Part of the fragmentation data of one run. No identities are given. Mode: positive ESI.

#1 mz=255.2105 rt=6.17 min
76.0475, 304
79.0920, 270
81.9798, 310
89.9981, 412
97.0693, 297
111.1195, 371
121.1108, 419
135.1239, 432
137.1301, 310
139.1158, 378
153.1277, 297
163.1538, 554
167.9150, 364
177.1579, 297
206.0952, 304
213.1808, 310
219.2127, 648
237.2235, 999

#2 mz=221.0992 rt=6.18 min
99.0529, 282
109.1063, 402
161.0898, 282
165.0544, 999
172.1241, 521
179.9583, 282
187.9995, 413
202.1146, 576
207.0334, 673
219.1087, 261

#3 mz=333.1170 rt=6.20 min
91.0566, 484
119.0893, 711
153.0784, 999
171.1333, 711
213.2388, 681
225.1147, 394
253.2093, 605
255.2179, 681
271.2251, 515
293.2067, 530
295.2213, 590
303.1699, 484
317.1682, 590
329.2831, 651
330.9936, 484
331.1864, 621
331.2394, 832
331.3159, 666

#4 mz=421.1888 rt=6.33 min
128.9498, 40
149.0256, 43
151.0783, 46
194.2367, 46
225.2553, 41
227.1980, 47
273.8669, 45
298.2625, 44
304.1967, 40
310.9505, 45
322.7648, 52
341.2668, 999
341.3385, 54
342.2665, 195
343.2763, 54
401.3047, 42
411.2733, 40

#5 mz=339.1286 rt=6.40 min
131.0080, 634
142.9568, 902
143.9365, 864
155.1071, 710
177.0180, 787
186.2223, 787
191.1072, 807
215.0596, 768
249.2259, 787
275.2096, 768
280.1410, 999
291.1769, 979
305.2395, 595
321.2868, 922
324.3035, 730
324.3234, 615
337.1218, 730
337.2333, 864

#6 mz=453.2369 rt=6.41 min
130.0984, 495
135.0825, 478
151.1520, 408
261.1699, 408
285.1767, 400
333.1411, 999
391.3724, 400
392.1716, 704
413.2461, 478
415.1963, 408
415.2390, 400
437.3125, 765
439.7493, 504
442.7887, 434
443.3333, 469
451.2403, 634
451.2641, 443
451.3077, 660

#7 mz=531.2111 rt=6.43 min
102.0726, 585
127.8720, 545
142.9389, 929
151.0395, 656
175.0974, 555
217.8354, 606
231.8447, 515
301.1465, 545
363.2643, 515
373.2090, 495
385.3560, 515
404.4373, 515
476.2350, 565
510.7685, 565
525.2902, 504
529.3159, 535
529.3459, 999
529.6238, 555

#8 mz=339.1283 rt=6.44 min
119.0567, 829
132.0099, 792
142.9392, 698
143.9365, 698
167.1426, 754
220.2123, 754
236.9086, 867
237.1108, 980
247.1910, 773
256.1765, 754
275.1567, 735
282.9227, 811
291.1973, 735
295.1810, 999
302.1493, 717
324.3318, 679
337.1146, 867
337.2320, 811

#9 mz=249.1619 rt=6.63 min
126.0558, 333
166.9833, 999
168.9875, 716
171.1990, 300
177.0976, 400
194.0016, 916
205.1199, 616
212.1483, 666
212.9810, 167
233.1924, 583
235.0988, 433
247.1318, 899
247.2103, 666
247.2444, 633

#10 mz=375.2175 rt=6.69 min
91.8868, 684
123.0418, 796
141.9569, 703
185.9700, 722
193.0935, 944
224.7604, 869
265.2101, 869
270.0638, 999
289.1534, 944
306.1516, 703
313.1875, 703
319.1255, 684
331.1904, 703
331.2230, 833
357.2735, 833
373.1158, 869
373.2787, 833
373.3441, 869

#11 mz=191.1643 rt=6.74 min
99.1006, 551
107.0854, 999
109.1044, 898
119.0523, 856
121.1025, 938
123.1132, 856
135.0666, 775
135.1194, 795
150.1479, 530
189.1204, 856

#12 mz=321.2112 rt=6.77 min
109.1024, 376
163.1173, 412
173.1522, 587
176.9756, 367
195.0785, 321
199.1692, 348
217.1868, 412
227.2015, 523
235.0894, 403
259.2116, 440
263.1872, 376
275.1931, 376
277.0948, 385
280.1078, 394
281.2114, 357
287.2340, 403
319.1358, 312
319.2236, 999

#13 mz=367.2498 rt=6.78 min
125.0989, 707
171.0843, 749
200.1282, 624
227.0366, 638
243.0211, 721
269.2074, 555
277.2075, 721
279.1859, 763
285.2777, 624
301.1781, 583
306.1270, 666
323.2341, 569
324.1581, 680
325.1692, 666
327.0729, 999
331.3061, 555
351.9552, 555
365.2508, 901

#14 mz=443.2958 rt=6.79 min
95.0556, 771
123.0793, 999
123.1212, 701
135.1150, 771
166.0894, 946
257.7718, 946
259.0932, 719
259.1380, 841
269.1290, 841
291.2416, 736
309.2759, 824
317.0984, 788
333.0617, 946
375.2536, 841
440.2665, 859
441.2115, 946
441.2686, 719
441.3178, 876

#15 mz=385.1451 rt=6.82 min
145.0706, 710
194.9702, 710
237.2274, 513
265.1832, 763
279.1860, 749
282.2805, 684
286.1389, 539
317.1657, 578
324.3330, 500
336.8280, 578
342.0567, 684
342.2206, 960
343.7668, 539
343.8738, 500
355.1773, 658
365.1826, 605
383.1843, 999
383.3161, 565

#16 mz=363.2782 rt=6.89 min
99.1225, 268
114.1400, 349
120.0817, 315
177.1172, 523
195.1270, 999
196.1323, 456
204.0836, 268
257.2512, 288
273.2322, 275
281.0146, 255
281.2498, 684
282.2473, 543
289.8236, 315
334.2068, 282
352.0522, 255
353.1846, 362
361.2297, 751
361.3665, 362

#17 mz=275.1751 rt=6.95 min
78.0162, 218
109.1149, 999
119.0914, 727
159.1234, 908
165.1289, 854
195.1368, 781
201.0329, 418
209.1469, 836
211.1173, 617
230.1327, 945
231.0545, 617
237.1230, 545
254.0657, 436
273.0512, 654
273.1992, 836

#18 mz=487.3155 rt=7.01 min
127.8766, 582
133.0042, 544
135.0780, 594
171.1208, 683
205.0827, 683
292.1457, 683
292.1934, 518
298.1635, 721
299.1678, 531
343.2208, 999
412.4334, 544
453.3078, 683
472.2089, 544
479.2934, 544
480.1259, 632
484.3773, 544
485.2927, 657
485.3126, 620

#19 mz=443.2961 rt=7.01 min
87.8719, 764
103.9897, 661
161.1357, 778
190.1181, 705
203.1803, 646
206.1158, 676
223.0776, 720
225.1274, 720
271.1571, 764
279.1460, 999
299.2607, 661
331.2010, 837
379.6964, 764
384.2591, 661
406.3849, 690
414.9796, 617
425.3742, 676
432.7369, 764

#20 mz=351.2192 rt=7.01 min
97.0647, 609
109.0671, 781
145.9949, 687
194.0597, 749
195.0618, 562
210.8717, 500
217.0343, 827
218.8677, 656
293.2082, 531
305.2431, 578
306.1861, 812
309.2409, 749
312.1737, 609
313.3140, 578
331.3133, 593
349.1788, 531
349.1885, 703
349.2621, 999

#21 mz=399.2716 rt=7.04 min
91.0018, 871
131.0012, 657
179.0202, 728
233.8735, 742
273.1631, 742
281.0012, 600
286.1692, 771
297.1814, 628
298.9543, 757
311.2968, 999
344.6566, 628
352.3361, 600
373.8323, 700
376.2605, 757
377.0755, 657
382.3653, 642
397.2639, 657
397.2705, 814

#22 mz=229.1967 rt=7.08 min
95.0866, 866
97.1038, 583
98.9738, 500
101.0615, 550
109.1065, 899
111.1176, 999
136.1184, 666
149.1084, 882
171.1284, 266
177.8556, 83
182.9612, 666
195.0678, 666
209.0795, 849
209.1899, 749
222.1183, 982
227.1538, 666

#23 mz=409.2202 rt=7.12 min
183.0880, 500
201.1741, 363
207.1858, 427
209.1960, 590
219.0828, 363
219.1594, 363
230.2235, 427
267.1580, 409
279.1703, 781
282.1434, 391
297.1815, 372
315.1840, 363
325.2771, 381
326.1677, 354
327.2801, 681
349.2349, 345
378.3268, 536
407.2791, 999

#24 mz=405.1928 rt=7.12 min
149.0989, 64
219.1329, 63
239.1410, 59
240.1515, 67
268.1928, 59
279.1570, 53
281.1915, 57
297.1781, 57
313.2683, 50
315.2087, 54
325.2016, 57
325.2730, 999
325.7653, 57
326.2765, 245
327.2757, 67
371.8188, 68
388.2724, 52
403.2823, 173

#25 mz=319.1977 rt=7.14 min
108.9985, 446
142.0778, 482
143.0378, 576
176.9651, 376
189.0795, 681
201.1035, 411
243.2270, 482
257.0757, 423
260.2156, 482
271.1571, 423
275.2064, 423
277.1015, 470
279.1664, 564
281.1948, 517
302.2532, 505
317.1232, 635
317.2026, 999
317.2346, 564

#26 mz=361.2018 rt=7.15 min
133.0892, 63
147.9710, 59
150.9417, 82
177.8266, 117
245.2237, 66
251.1589, 56
268.3004, 54
279.1627, 63
300.2256, 64
302.2186, 67
316.3015, 44
320.2355, 61
329.1325, 63
335.1899, 72
341.3687, 64
358.7231, 72
359.2195, 999
359.3868, 67

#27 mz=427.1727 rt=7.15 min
131.0787, 765
146.0069, 624
156.1375, 655
189.1698, 811
240.9695, 905
265.2221, 999
288.9197, 765
295.1641, 734
312.1351, 624
347.3035, 827
354.7048, 734
355.0610, 858
368.1399, 640
384.2201, 671
387.1907, 702
388.2096, 671
391.3412, 624
425.3265, 921

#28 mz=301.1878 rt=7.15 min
97.0706, 401
107.0851, 271
114.9601, 439
115.0818, 401
126.1382, 588
135.1196, 542
151.1496, 401
155.0824, 308
190.1263, 401
208.9197, 579
217.1965, 411
219.2123, 999
237.2236, 523
240.1608, 476
241.1518, 523
281.1648, 420
298.3525, 448
299.1713, 364

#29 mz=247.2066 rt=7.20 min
95.0866, 145
101.0637, 180
109.1044, 130
119.0892, 138
131.1059, 149
139.1114, 145
145.1231, 126
147.1175, 165
153.1379, 210
163.1172, 107
186.1081, 172
191.1786, 149
210.1871, 92
229.2175, 999
230.2228, 425
245.0739, 119
245.1084, 176
247.2034, 161

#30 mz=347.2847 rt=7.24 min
123.1190, 119
151.0973, 999
177.1213, 125
237.1939, 116
267.1678, 107
285.1768, 95
303.2054, 56
309.1358, 125
309.2093, 169
311.1968, 119
318.2795, 62
331.2677, 142
333.2977, 252
345.1512, 116
345.2405, 86

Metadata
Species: Homo sapiens
Mass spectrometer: maXis
Preparation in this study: Moist swabs (50% ethanol), extracted in ethanol-water (1:1); reverse-phase C18 LC, ESI positive, Bruker maXis Impact MS/MS.
Sample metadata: material: skin swab; method: electrospray ionization (positive), C18 reverse phase, maXis Impact; extract: ethanol-water (1:1); clinical group: healthy
Dataset: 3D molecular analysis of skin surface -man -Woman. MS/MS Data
